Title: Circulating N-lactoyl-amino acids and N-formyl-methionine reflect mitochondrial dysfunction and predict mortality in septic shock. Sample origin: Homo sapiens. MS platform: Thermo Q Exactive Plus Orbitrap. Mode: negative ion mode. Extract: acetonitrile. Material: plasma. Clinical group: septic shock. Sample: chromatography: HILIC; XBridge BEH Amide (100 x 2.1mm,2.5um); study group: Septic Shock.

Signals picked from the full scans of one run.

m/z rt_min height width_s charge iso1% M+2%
185.155 1.45 5.1e5 7 - - -
269.212 1.45 4.9e5 8 - - -
151.040 1.45 2.9e5 6 - - -
271.228 1.47 7.1e5 6 - - -
224.804 1.47 3.2e5 5 - - -
866.591 1.49 7.6e5 5 1 58 -
587.354 1.49 7.3e5 8 1 29 -
864.577 1.49 6.7e5 6 1 64 -
241.181 1.49 6.7e5 7 - - -
823.562 1.49 4.9e5 7 - - -
331.192 1.49 4.9e5 5 - - -
419.090 1.49 4.7e5 6 - - -
156.067 1.49 4.5e5 12 - - -
585.337 1.49 4.5e5 7 - - -
559.321 1.49 4.4e5 7 - - -
838.562 1.49 4.4e5 7 - - -
205.123 1.49 2.9e5 6 - - -
826.597 1.49 2.7e5 6 - - -
243.197 1.49 2.7e5 7 - - -
159.118 1.49 2.3e5 3 - - -
505.274 1.49 2.3e5 5 - - -
254.072 1.49 2.1e5 7 - - -
824.580 1.49 2.1e5 6 1 71 -
221.155 1.51 6.5e5 8 - - -
477.244 1.51 6.0e5 6 - - -
157.087 1.51 2.9e5 6 - - -
91.282 1.53 7.3e5 6 - - -
475.227 1.53 7.2e5 5 - - -
364.885 1.53 6.2e5 6 - - -
82.041 1.53 5.8e5 7 - - -
216.063 1.53 5.6e5 10 - - -
94.041 1.53 5.0e5 7 - - -
83.274 1.53 4.7e5 6 - - -
108.020 1.53 4.6e5 5 - - -
722.513 1.53 4.1e5 6 - - -
127.028 1.53 3.8e5 7 - - -
93.013 1.53 3.0e5 6 - - -
499.228 1.53 2.9e5 6 - - -
748.528 1.53 2.3e5 7 - - -
164.058 1.53 2.3e5 6 - - -
